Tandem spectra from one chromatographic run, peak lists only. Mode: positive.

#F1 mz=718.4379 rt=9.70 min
strong (>30%): 423.1998 323.1473 237.0048 497.2776 267.0849 239.0897 367.1343 397.2197 283.0089
medium (5-30%): 424.2026

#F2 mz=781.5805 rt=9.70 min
strong (>30%): 393.2993 413.2646
medium (5-30%): 175.1336 184.0744 117.0903 233.1769 779.4537 349.2580 414.2671 781.5793

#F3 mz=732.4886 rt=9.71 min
strong (>30%): 365.1336 297.0248 315.0346 338.1109
medium (5-30%): 184.0724 337.1050 371.0962 427.1590 366.1397 313.0171

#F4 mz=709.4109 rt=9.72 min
strong (>30%): 709.4105 707.3963 337.1025
medium (5-30%): 653.3471 651.3345 338.1072 365.1327
weak (<5%): 579.2703 654.3517 577.2687

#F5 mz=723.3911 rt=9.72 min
strong (>30%): 723.3909
medium (5-30%): 337.1034 667.3302 413.2651 611.2645 668.3302 721.4100
weak (<5%): 414.2664 301.1424 612.2736

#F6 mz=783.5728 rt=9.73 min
strong (>30%): 393.2956 413.2644
medium (5-30%): 394.3001 414.2687

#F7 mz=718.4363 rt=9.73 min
strong (>30%): 423.2003 239.0903 323.1466 367.1353 497.2709
medium (5-30%): 293.0631 311.0740 295.1531 525.2705 424.2010

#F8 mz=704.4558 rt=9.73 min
strong (>30%): 337.1018 297.0242 315.0325 313.0171 295.0079 369.0803 651.3330 249.0009
medium (5-30%): 393.2949 184.0708

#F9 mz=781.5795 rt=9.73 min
strong (>30%): 393.2961 413.2643
medium (5-30%): 394.2983 414.2673 175.1333
weak (<5%): 779.4540 233.1723 447.2906

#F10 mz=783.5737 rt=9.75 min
strong (>30%): 393.2956 413.2643
medium (5-30%): 394.3009 233.1726 175.1322 414.2679 184.0718 447.2935 117.0895 157.1205

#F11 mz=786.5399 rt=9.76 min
strong (>30%): 393.2961 786.5390 413.2626 784.5583
medium (5-30%): 394.2993 186.1241 389.2487 679.4624 233.1743 784.6002

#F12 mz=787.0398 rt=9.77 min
strong (>30%): 787.0427 184.0722 117.0902 784.5627 233.1734
medium (5-30%): 447.2938 186.1228 389.2489 621.4161 175.1308

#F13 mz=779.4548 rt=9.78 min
strong (>30%): 779.4506 175.1321 117.0905 233.1752 115.0766
medium (5-30%): 157.1207 184.0746 425.3082 367.2655 389.2451

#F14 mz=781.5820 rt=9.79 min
strong (>30%): 175.1322 233.1731 779.4534 117.0915 186.1223 291.2144 157.1208 389.2498
medium (5-30%): 447.2924 781.5717

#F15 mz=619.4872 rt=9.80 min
strong (>30%): 617.4673 619.4874
medium (5-30%): 361.1934 321.2386 319.2254 601.4692 95.0888 155.1115 265.1409 93.0713

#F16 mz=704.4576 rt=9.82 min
strong (>30%): 297.0236 315.0345 365.1330
medium (5-30%): 701.5057 337.1068 427.1589 184.0704 371.0993 702.4959 223.0230

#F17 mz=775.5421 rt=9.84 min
strong (>30%): 775.5433 610.3378 184.0743 175.1341 337.1011 423.1283 535.2574 773.5469 773.4625 479.1797

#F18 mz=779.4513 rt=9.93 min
strong (>30%): 779.4557
medium (5-30%): 175.1334 233.1711 777.4241 117.0907 447.2899 115.0768 621.4138 184.0751 137.1044

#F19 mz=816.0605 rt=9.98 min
strong (>30%): 816.0656 186.1226 813.5760 117.0901 505.3337 215.1450 813.0771 389.2485 737.5103 447.2880

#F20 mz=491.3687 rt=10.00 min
strong (>30%): 491.3710
medium (5-30%): 235.1296
weak (<5%): 185.1525 233.1088 268.2803 309.2343 110.1010 90.9814 365.4273 465.3665

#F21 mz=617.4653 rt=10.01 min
strong (>30%): 615.4589 319.2242
medium (5-30%): 333.1782 205.1900 309.2772 321.2383 95.0848 320.2332 411.3575 293.2039

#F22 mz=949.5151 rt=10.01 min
strong (>30%): 949.5123 947.6100
medium (5-30%): 533.3757 946.6881 533.3047 534.3838 478.3718 945.7039 433.2253 491.1155

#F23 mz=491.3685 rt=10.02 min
strong (>30%): 491.3664
medium (5-30%): 489.3578 209.1118 191.1055
weak (<5%): 149.0976 173.0861 121.0987 140.1149 109.1020 127.0730

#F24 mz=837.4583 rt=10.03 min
strong (>30%): 837.4583
medium (5-30%): 311.2943 117.0893 835.5778 835.5411 293.2079 271.2012 175.1384 835.4662 550.4344

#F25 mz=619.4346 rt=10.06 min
strong (>30%): 619.4373 617.4402
medium (5-30%): 197.0780 333.1662 319.2239 206.9909 616.4527 337.2435 211.1637 361.2015

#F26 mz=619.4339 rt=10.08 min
strong (>30%): 617.4348 619.4374
medium (5-30%): 616.4704 206.9870 333.1693 211.0933 261.1778 339.2397 334.1653 150.9945

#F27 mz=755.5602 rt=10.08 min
strong (>30%): 755.5617 184.0723 457.3146 753.5375
medium (5-30%): 337.1028 411.3710 199.1651 458.3348 186.1476 457.2802

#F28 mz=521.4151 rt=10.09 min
strong (>30%): 521.4157
medium (5-30%): 519.3981 321.2369 319.2256 263.1562 101.0635 518.3890 320.2253 169.1235 110.1027

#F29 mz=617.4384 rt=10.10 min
strong (>30%): 617.4423
medium (5-30%): 615.4604 311.2920 361.1925 335.2184 614.4713 319.2282 337.2238 427.3525 331.1485

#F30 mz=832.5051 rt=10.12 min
strong (>30%): 537.2657 639.3363 538.2700 435.2030 481.2033
medium (5-30%): 335.1472 829.6605 367.0288 830.6318 713.4188

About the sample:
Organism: Homo sapiens
Instrument: maXis
Study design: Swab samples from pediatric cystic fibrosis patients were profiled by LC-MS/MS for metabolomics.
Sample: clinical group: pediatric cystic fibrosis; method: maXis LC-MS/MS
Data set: Pediatric CF samples
